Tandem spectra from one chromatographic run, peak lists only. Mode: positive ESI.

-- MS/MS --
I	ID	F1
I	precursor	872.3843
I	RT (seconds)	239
122.059/56
239.106/57
274.105/77
463.533/78
556.293/57
657.876/67
672.354/59
674.727/59
681.233/70
683.929/59
686.322/58
728.504/51
738.415/52
744.830/59
761.601/60
804.756/53
838.141/87
839.206/55
853.136/59
860.864/68
867.878/59
869.378/61
869.448/68
869.630/64
869.682/100
870.187/81
870.389/69
870.634/59

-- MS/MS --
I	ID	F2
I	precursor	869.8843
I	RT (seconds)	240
279.124/82
295.160/92
350.343/70
372.026/79
412.054/92
412.276/79
513.652/75
543.303/74
545.553/71
588.155/71
609.196/71
619.038/77
700.024/96
703.684/99
710.031/86
718.473/70
729.825/77
732.588/90
746.263/85
756.726/81
770.277/70
790.887/78
816.420/79
832.826/73
843.369/90
860.907/100
863.888/84
867.403/93

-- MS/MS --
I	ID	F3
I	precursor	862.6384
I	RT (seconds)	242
80.947/14
125.075/11
205.072/13
244.128/15
443.434/13
534.893/12
593.373/17
612.355/13
638.071/13
667.353/14
673.024/12
695.975/13
700.629/16
722.625/16
744.456/12
753.454/14
764.396/13
832.775/13
843.744/17
844.645/12
856.909/12
859.628/12
860.474/16
860.704/21
860.875/91
860.987/13
861.135/100
862.641/13

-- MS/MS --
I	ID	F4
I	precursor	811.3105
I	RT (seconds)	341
103.014/11
136.118/20
151.009/12
168.034/19
184.064/13
202.837/11
207.994/12
208.936/13
238.956/13
246.872/17
256.060/15
275.809/13
280.144/13
362.241/18
410.183/11
425.138/100
426.138/19
427.134/42
471.160/12
500.945/12
513.967/16
525.879/11
579.586/11
591.172/15
631.934/12
676.912/11
700.865/11
784.716/16

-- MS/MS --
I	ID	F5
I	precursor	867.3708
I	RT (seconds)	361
104.108/3
110.065/3
135.974/3
158.903/3
185.058/3
267.097/2
270.117/3
295.139/3
317.160/3
346.806/4
370.934/3
437.193/11
438.203/4
449.689/3
452.332/3
452.379/4
453.168/100
453.326/3
454.169/32
454.266/3
455.169/8
456.158/6
519.177/3
525.385/3
605.561/3
637.368/3
747.057/3
855.007/2

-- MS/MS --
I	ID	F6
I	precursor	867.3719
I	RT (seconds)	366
453.168/100
453.244/2
454.170/27
455.168/14
456.169/3

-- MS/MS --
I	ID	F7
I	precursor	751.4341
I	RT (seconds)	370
116.087/8
122.061/7
142.113/9
148.959/7
159.115/7
174.149/7
185.092/10
237.115/8
324.756/6
334.311/7
334.896/6
335.228/6
336.222/7
341.172/8
407.169/8
429.122/6
429.167/7
437.192/100
438.194/48
439.189/14
440.934/8
453.171/7
461.800/8
525.933/8
588.719/7
596.180/7
622.222/7
669.922/8

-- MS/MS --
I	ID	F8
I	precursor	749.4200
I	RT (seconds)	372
84.082/15
135.076/15
140.992/14
147.061/12
176.904/10
184.073/13
226.999/11
265.213/11
274.118/10
281.130/10
318.993/10
335.213/11
339.280/17
340.291/13
389.970/11
415.213/12
437.193/100
438.198/21
441.005/10
453.191/10
493.136/11
507.028/14
530.155/11
564.170/12
576.508/10
605.547/10
634.876/10
647.070/11

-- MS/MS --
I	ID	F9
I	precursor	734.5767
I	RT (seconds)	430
107.082/14
126.059/18
134.032/16
139.112/15
141.157/13
142.941/19
176.059/11
184.071/100
185.081/18
186.076/14
204.085/11
292.304/14
308.929/11
317.227/12
355.212/13
374.953/15
398.388/14
419.230/11
427.106/15
439.245/14
468.204/11
469.470/11
507.184/11
565.539/13
583.329/12
638.236/12
732.474/11
734.572/18

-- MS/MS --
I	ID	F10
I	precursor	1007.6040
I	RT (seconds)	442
105.113/7
184.072/6
250.115/5
297.236/6
314.313/6
319.227/4
377.177/6
392.022/5
465.236/11
466.237/6
478.433/5
487.384/5
504.320/8
506.369/7
524.194/5
524.368/100
524.434/8
525.373/23
525.435/7
526.288/47
526.373/13
527.292/19
546.351/8
598.284/7
627.430/5
790.333/6
959.501/5
1007.603/6

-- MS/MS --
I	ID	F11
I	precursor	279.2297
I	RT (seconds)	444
118.917/8
119.084/9
121.031/18
122.033/7
129.068/6
134.094/7
135.921/10
136.929/10
144.084/8
147.111/11
148.986/7
149.020/100
149.073/6
150.027/6
153.933/8
154.076/6
154.946/9
178.078/9
179.079/6
184.073/6
192.086/9
198.103/7
203.084/8
205.106/9
210.969/6
237.946/8
265.025/7
266.990/12

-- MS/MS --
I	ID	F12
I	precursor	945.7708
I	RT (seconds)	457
138.050/9
153.100/9
204.087/10
281.063/8
290.082/7
298.245/9
324.176/8
341.191/17
341.297/9
345.237/100
345.321/11
346.238/42
347.242/9
349.012/8
351.344/9
375.245/8
381.242/7
514.720/10
521.466/9
532.375/8
532.427/10
534.571/8
640.463/8
640.508/14
641.476/9
645.504/14
646.170/8
761.315/9

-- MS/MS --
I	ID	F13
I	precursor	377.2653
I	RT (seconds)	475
80.945/53
107.081/45
124.997/37
133.062/38
135.062/26
136.925/37
141.143/17
145.045/43
182.082/100
184.068/86
195.087/94
213.074/50
257.194/38
264.268/41
267.185/39
269.158/42
273.141/26
313.211/36
321.241/39
336.157/43
343.220/61
343.268/42
355.208/32
356.228/38

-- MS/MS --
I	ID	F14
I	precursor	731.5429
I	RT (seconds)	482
80.947/4
95.105/4
119.079/4
184.071/60
185.074/7
195.001/6
260.947/4
305.946/4
313.341/5
321.141/4
324.008/4
337.284/4
338.208/4
339.290/4
377.266/100
378.267/25
378.319/4
379.267/5
383.197/4
409.182/4
460.307/4
559.466/4
561.486/4
562.514/4
590.554/5
591.526/5
714.467/4
729.486/4

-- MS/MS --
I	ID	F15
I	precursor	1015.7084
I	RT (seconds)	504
184.071/8
313.274/10
317.996/10
338.204/10
353.267/13
355.826/10
355.916/8
412.344/8
416.249/14
547.211/9
569.205/7
582.979/7
602.526/9
674.360/8
685.177/8
685.433/100
685.916/9
686.440/79
687.447/17
749.579/7
763.495/7
787.280/8
810.571/10
896.584/7
901.460/8
953.593/8
987.217/8
995.761/9

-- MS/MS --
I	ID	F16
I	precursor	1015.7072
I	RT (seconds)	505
133.103/8
210.060/7
211.145/6
216.924/7
313.024/6
350.138/6
351.944/6
352.896/8
353.262/7
357.143/8
357.184/6
358.233/6
484.141/6
496.400/8
515.351/6
518.319/7
585.304/6
588.680/6
615.156/6
664.474/6
685.437/100
686.443/50
686.531/8
687.432/12
687.533/7
688.469/6
788.389/8
809.670/6

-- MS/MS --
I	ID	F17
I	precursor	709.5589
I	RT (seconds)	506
81.065/3
136.947/3
145.119/3
184.072/26
185.073/4
243.798/3
249.229/3
263.203/3
269.131/3
278.868/3
327.297/3
353.266/100
353.358/3
354.269/26
355.268/4
356.272/5
357.271/3
379.280/72
380.028/3
380.285/16
381.283/3
382.298/3
383.352/3
394.292/3
400.072/3
523.464/9
535.471/8
564.504/3

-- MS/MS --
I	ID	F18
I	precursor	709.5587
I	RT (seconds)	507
95.080/3
98.978/4
149.127/4
175.095/3
177.158/4
184.071/21
185.076/10
186.079/4
190.939/4
209.154/4
212.161/3
221.054/4
223.936/3
224.776/5
303.178/4
353.265/99
354.267/26
355.268/5
379.280/100
379.364/4
380.283/17
384.194/3
518.312/4
523.475/6
524.473/5
535.472/5
564.505/3
707.550/4

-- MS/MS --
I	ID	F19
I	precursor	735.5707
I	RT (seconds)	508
86.093/4
95.082/4
109.098/4
121.096/4
124.999/5
126.051/5
141.105/4
145.892/4
171.112/5
184.072/100
185.069/4
227.122/4
237.223/4
239.229/4
258.110/6
265.242/4
308.060/6
313.204/4
349.208/6
376.352/5
378.298/4
378.327/8
379.282/38
380.281/20
406.115/4
561.482/4
591.550/8
733.500/4

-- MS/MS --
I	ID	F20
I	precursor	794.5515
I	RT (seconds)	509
184.071/100
185.075/17
191.999/23
195.002/18
198.146/14
241.193/17
267.266/12
277.214/19
341.305/23
495.405/31
496.402/19
535.434/40
536.436/29
605.552/36
606.552/32
607.558/17
613.475/26
614.465/15
617.509/54
617.584/12
618.509/29
635.522/55
636.523/25
637.531/14
655.560/13
733.512/12
737.468/13
738.470/12

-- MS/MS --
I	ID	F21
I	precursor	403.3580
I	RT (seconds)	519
99.079/52
108.936/57
109.097/43
121.064/67
121.095/48
125.000/52
133.101/54
135.118/50
145.043/42
145.100/84
158.099/45
159.113/86
173.134/50
175.145/46
182.082/100
184.071/83
186.073/55
189.125/51
195.084/47
213.942/58
219.020/60
225.221/54
254.190/42
266.150/46
313.285/46
360.188/49
383.335/43
386.332/44

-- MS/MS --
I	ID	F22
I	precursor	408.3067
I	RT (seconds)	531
46.994/42
79.052/49
86.093/56
121.103/38
124.996/39
135.088/37
137.082/40
155.012/38
155.069/41
163.143/39
178.117/28
184.074/100
184.107/41
185.079/30
188.906/34
196.091/49
197.122/35
206.172/29
215.918/34
221.178/46
249.901/31
250.174/98
264.267/58
266.169/43
288.240/39
294.736/33
297.096/34
367.290/35

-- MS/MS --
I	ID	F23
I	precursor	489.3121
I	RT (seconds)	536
86.092/5
109.096/5
111.075/3
120.077/4
139.021/3
145.064/5
155.015/3
157.081/4
163.014/4
194.056/3
201.058/4
230.149/4
248.978/4
251.040/3
277.128/4
313.274/6
339.291/3
352.355/3
367.363/4
407.286/3
427.333/4
427.378/3
443.343/3
486.375/3
486.568/4
486.871/3
487.393/4
489.311/100

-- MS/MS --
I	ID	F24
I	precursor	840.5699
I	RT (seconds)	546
178.122/27
184.045/9
184.072/100
184.112/16
185.070/11
205.123/8
244.223/8
305.984/10
547.396/9
579.528/8
602.535/9
653.467/8
655.497/13
656.500/10
657.495/8
768.616/8
777.590/10
779.483/15
779.555/12
781.484/10
783.564/11
836.663/8
837.620/15
837.667/10
838.557/18
838.632/9
838.704/11
840.560/13

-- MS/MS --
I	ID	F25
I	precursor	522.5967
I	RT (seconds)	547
95.082/9
104.102/8
123.078/11
167.082/11
168.041/9
179.097/10
184.075/18
184.101/10
193.099/9
211.091/13
224.136/10
231.145/8
240.153/11
295.166/13
309.129/11
327.301/8
338.263/9
378.789/12
381.298/11
381.335/11
382.263/8
398.234/8
408.482/11
446.424/8
495.333/11
497.516/9
520.632/9
522.596/100

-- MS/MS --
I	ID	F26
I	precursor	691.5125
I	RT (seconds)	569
79.052/16
85.064/13
99.044/12
109.098/13
113.129/12
153.091/15
181.131/12
184.071/18
184.092/12
187.110/12
299.200/11
320.233/11
339.290/13
353.231/20
354.223/13
361.239/11
507.373/14
523.461/21
549.491/28
550.504/15
564.397/12
624.645/11
632.545/13
688.486/13
688.543/12
689.496/68
689.581/11
691.512/100

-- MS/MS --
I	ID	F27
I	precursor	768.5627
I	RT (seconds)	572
101.069/15
104.102/8
109.100/8
124.083/8
138.057/10
146.977/12
159.113/9
164.006/18
184.072/100
185.074/15
194.996/12
341.303/14
354.273/10
563.530/10
575.508/14
585.529/14
587.447/10
623.503/16
624.510/18
625.519/8
627.528/17
631.576/8
671.509/8
707.492/10
709.624/9
711.522/9
726.513/8
766.591/8

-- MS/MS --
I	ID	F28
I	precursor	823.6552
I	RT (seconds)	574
59.077/5
86.091/5
142.860/5
146.986/7
164.122/6
184.070/67
185.074/6
198.145/6
207.994/6
217.777/7
240.014/5
253.949/5
276.903/5
284.999/5
305.979/11
354.298/5
423.323/100
424.324/20
425.150/6
425.327/7
441.335/18
685.478/5
697.496/5
723.546/8
761.518/5
763.492/6
766.601/6
801.574/6

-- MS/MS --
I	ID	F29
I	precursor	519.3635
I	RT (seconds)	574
107.080/29
118.080/64
130.050/33
151.070/29
171.031/36
181.087/26
184.075/46
197.030/27
215.177/31
216.187/26
238.115/37
239.079/40
239.128/33
267.074/26
285.234/31
293.053/49
310.185/30
316.884/34
401.332/45
403.204/29
403.356/27
404.314/31
450.832/31
452.154/27
516.417/34
517.244/27
517.383/38
519.358/100

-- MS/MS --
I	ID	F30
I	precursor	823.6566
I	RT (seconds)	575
146.986/5
160.148/6
162.094/5
163.102/5
167.982/5
178.078/7
183.094/6
184.071/47
214.789/5
252.270/6
305.985/19
386.817/5
421.330/5
422.118/6
423.322/100
424.327/34
425.331/12
441.330/24
442.334/11
464.360/6
563.518/5
639.500/8
641.512/8
643.589/9
734.042/6
763.482/7
820.607/5
823.653/5

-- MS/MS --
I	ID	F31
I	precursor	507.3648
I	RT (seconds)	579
99.044/15
132.073/13
139.100/13
174.141/15
191.027/13
195.095/11
214.900/13
215.153/10
251.122/13
258.247/11
281.130/10
283.227/11
299.300/11
309.307/10
310.360/12
313.275/11
321.126/10
324.312/11
332.254/11
367.324/9
379.195/14
428.361/10
443.254/11
447.454/15
463.387/10
465.207/10
470.384/10
507.362/100

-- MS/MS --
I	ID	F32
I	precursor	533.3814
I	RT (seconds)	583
81.067/10
93.069/10
120.079/12
133.097/9
166.085/9
174.157/13
199.005/9
208.135/12
221.137/9
257.089/10
258.190/9
277.774/11
280.258/12
284.295/10
300.102/10
305.053/11
318.791/10
324.953/10
339.284/20
396.336/10
399.203/11
488.425/9
490.351/10
495.294/15
497.060/9
527.262/10
530.512/16
533.380/100

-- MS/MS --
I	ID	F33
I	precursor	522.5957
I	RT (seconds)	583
81.065/5
83.082/6
85.098/6
91.053/9
95.082/5
109.106/7
111.042/5
146.108/6
184.069/6
197.134/6
211.198/6
212.068/6
228.151/7
256.261/5
257.064/5
270.317/5
318.904/7
390.301/6
419.317/6
434.398/6
447.296/5
454.513/6
460.358/6
504.516/11
506.930/9
520.573/7
520.590/6
522.597/100

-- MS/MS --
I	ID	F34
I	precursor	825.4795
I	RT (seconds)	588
83.086/6
135.108/5
165.112/16
166.097/5
184.070/100
185.074/11
252.262/5
262.046/5
264.265/5
266.279/5
286.252/5
298.275/5
303.981/9
305.977/52
306.053/6
306.986/7
307.993/8
333.189/5
641.498/5
648.476/6
649.479/5
664.586/5
684.587/5
707.532/5
724.547/7
726.553/5
810.092/5
825.476/23

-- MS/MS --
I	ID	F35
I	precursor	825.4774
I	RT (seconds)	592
86.093/6
102.092/5
104.105/7
146.981/10
163.107/6
165.110/16
184.071/100
185.077/6
255.939/6
264.273/6
282.274/6
303.979/8
304.032/5
305.977/46
339.305/6
366.379/7
492.182/5
523.528/6
643.504/7
649.640/5
659.594/7
764.493/7
765.579/7
767.513/7
809.597/5
823.567/7
823.618/5
825.482/22

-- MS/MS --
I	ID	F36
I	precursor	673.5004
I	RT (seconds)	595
98.098/16
130.048/15
133.089/17
153.129/17
158.925/16
184.074/13
213.117/13
247.262/16
254.091/15
262.242/13
264.273/21
265.253/32
280.300/14
321.313/16
327.296/13
335.207/23
338.341/21
339.337/13
375.250/15
383.332/14
410.211/17
517.460/14
555.340/15
577.500/18
670.467/19
671.475/27
671.539/25
673.500/100

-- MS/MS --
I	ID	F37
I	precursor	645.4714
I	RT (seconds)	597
111.075/9
137.129/9
159.148/8
175.148/7
189.123/9
232.071/8
237.959/8
251.239/9
259.194/10
264.267/9
277.221/9
280.268/8
293.261/9
294.907/8
319.234/8
327.233/9
333.195/19
335.215/14
337.270/8
350.198/10
391.250/9
405.195/8
407.355/8
517.352/10
528.399/10
534.366/8
536.357/8
645.473/100

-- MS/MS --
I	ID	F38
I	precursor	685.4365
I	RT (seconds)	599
56.058/12
117.090/15
133.081/10
184.074/11
227.131/10
258.925/10
270.265/15
283.930/13
295.225/11
303.133/13
308.190/10
309.143/10
341.191/12
343.770/13
351.267/10
370.203/12
371.271/11
496.248/10
516.359/10
524.481/11
550.514/10
553.365/13
560.489/12
609.415/16
664.609/12
682.630/11
683.446/13
685.438/100

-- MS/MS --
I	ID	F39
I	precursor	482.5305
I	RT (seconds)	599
86.093/31
101.058/12
184.077/9
195.096/12
201.185/12
226.254/10
230.997/10
239.193/9
244.855/10
251.059/11
254.279/30
258.278/11
261.214/12
286.307/10
294.126/10
300.157/12
316.941/10
340.318/15
375.285/10
390.148/9
393.286/11
403.268/9
420.311/10
437.091/10
444.306/10
479.500/10
480.548/100
482.535/34

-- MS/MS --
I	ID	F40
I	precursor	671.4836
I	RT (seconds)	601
121.101/6
181.133/9
204.084/7
252.288/6
253.116/6
259.206/8
260.206/8
284.254/6
293.202/6
317.213/6
333.203/14
334.210/8
335.214/10
339.288/23
341.300/6
351.251/6
361.200/6
374.246/6
375.931/7
389.232/14
390.225/9
391.253/7
467.413/6
576.225/6
615.497/6
668.471/7
669.475/24
671.486/100

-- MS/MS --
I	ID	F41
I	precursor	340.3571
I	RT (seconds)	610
86.092/8
88.072/15
106.061/9
126.084/7
130.123/8
133.072/8
140.064/9
166.058/8
169.059/6
184.069/4
197.089/6
199.087/10
214.097/7
240.230/6
241.198/6
254.137/4
255.107/10
264.275/9
270.307/8
282.130/10
293.768/7
296.297/8
298.173/10
312.171/5
324.123/6
338.212/11
338.340/5
340.358/100

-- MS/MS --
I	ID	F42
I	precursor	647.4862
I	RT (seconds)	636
126.075/6
126.100/7
133.081/6
145.100/6
165.109/6
195.099/7
218.923/5
221.116/5
223.951/6
227.129/5
251.207/5
257.188/5
261.114/5
264.268/7
282.315/6
309.196/5
313.264/9
333.204/9
335.220/15
389.224/8
391.243/22
392.248/6
481.377/6
509.332/6
587.322/6
645.472/86
645.548/7
647.487/100

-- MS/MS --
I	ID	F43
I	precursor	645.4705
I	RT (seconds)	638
89.061/6
113.064/5
151.112/5
159.076/7
175.132/5
199.157/5
215.124/7
223.220/5
224.225/5
257.248/5
261.217/7
264.269/5
293.218/6
313.270/7
314.280/10
330.976/5
333.203/15
335.216/10
417.816/5
465.881/6
499.385/5
507.361/5
509.448/7
587.004/6
625.555/5
629.462/5
643.517/7
645.471/100

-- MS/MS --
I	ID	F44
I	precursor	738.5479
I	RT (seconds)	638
84.082/14
89.117/12
117.855/11
164.009/14
185.077/15
189.112/10
198.974/19
207.095/13
216.924/10
233.174/12
239.236/15
259.229/10
271.246/13
313.275/20
325.272/10
462.301/15
473.251/15
549.487/17
561.958/11
576.506/20
599.504/18
600.501/16
600.923/13
673.504/16
673.596/14
680.497/12
683.512/11
738.550/100

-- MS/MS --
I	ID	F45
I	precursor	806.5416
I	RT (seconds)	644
86.096/13
137.131/13
144.108/13
146.975/25
168.875/15
184.071/56
185.065/14
199.162/13
287.178/15
402.725/13
545.450/14
570.965/15
605.550/28
617.505/14
626.521/13
627.534/15
662.600/13
671.491/25
671.543/21
672.464/13
706.904/13
738.552/100
739.555/42
740.548/16
740.588/14
749.508/20
750.564/16
761.523/15

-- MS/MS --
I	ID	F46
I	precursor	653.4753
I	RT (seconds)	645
100.073/15
107.083/12
133.097/15
135.116/13
150.929/13
160.828/12
162.050/15
178.903/12
179.127/13
189.166/12
198.944/12
264.265/34
265.267/12
266.276/16
295.214/12
311.317/12
315.339/12
317.217/24
342.745/12
346.317/13
377.243/15
467.409/13
532.216/14
538.573/12
546.700/14
633.539/12
650.502/26
653.474/100

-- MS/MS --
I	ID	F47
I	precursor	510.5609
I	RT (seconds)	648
152.962/13
164.027/11
175.029/14
176.064/11
184.887/16
241.275/16
242.286/12
254.286/18
258.282/11
264.902/10
270.312/10
282.274/12
285.026/11
286.303/13
293.297/11
325.802/12
407.791/13
417.259/14
426.786/15
437.372/11
444.301/11
469.323/14
469.379/11
492.559/26
506.719/11
508.532/12
508.582/100
510.561/40

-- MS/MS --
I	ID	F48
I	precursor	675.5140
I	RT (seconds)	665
106.065/14
123.098/17
125.091/12
133.090/11
138.101/16
199.131/12
239.236/14
261.166/12
292.294/12
307.938/12
310.178/11
326.205/11
385.367/11
392.241/20
437.485/12
470.280/11
576.427/14
600.581/11
616.508/17
631.445/11
632.199/12
637.529/15
640.508/14
657.055/11
672.478/18
673.499/74
673.635/18
675.516/100

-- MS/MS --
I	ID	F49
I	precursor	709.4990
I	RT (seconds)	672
62.921/13
101.067/15
133.085/16
140.066/14
148.022/14
176.059/16
231.039/13
278.281/15
283.153/13
299.272/18
340.321/14
382.054/15
479.246/13
498.289/20
519.584/16
532.519/15
549.466/17
553.325/17
571.455/17
627.973/14
641.508/100
641.612/21
642.513/45
643.509/64
706.649/24
707.478/19
707.513/16
707.650/14

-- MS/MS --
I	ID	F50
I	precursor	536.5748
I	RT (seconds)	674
92.112/6
139.079/5
162.045/5
171.059/5
171.103/6
189.155/6
242.279/6
257.270/5
258.010/5
273.147/5
281.299/11
282.277/29
282.316/10
283.277/12
284.295/15
285.296/8
289.152/6
289.267/6
299.303/12
324.279/6
340.071/5
347.757/5
350.249/6
400.366/6
433.365/6
465.558/5
521.452/5
536.577/100

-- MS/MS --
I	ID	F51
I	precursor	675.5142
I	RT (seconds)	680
124.087/14
187.118/10
198.949/10
216.929/12
233.019/14
239.986/12
258.138/13
264.263/16
268.033/12
269.239/15
327.217/11
333.208/22
345.274/17
391.244/17
393.254/11
437.297/11
523.428/11
535.393/11
549.454/13
557.042/13
561.400/14
588.535/13
609.444/12
612.279/11
615.402/16
672.636/20
673.494/100
675.514/68

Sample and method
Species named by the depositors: Homo sapiens
MS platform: maXis
Preparation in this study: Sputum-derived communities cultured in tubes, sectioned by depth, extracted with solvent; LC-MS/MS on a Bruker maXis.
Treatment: tobramycin
Material: sputum culture section
Study: 3D WinCF Tubes
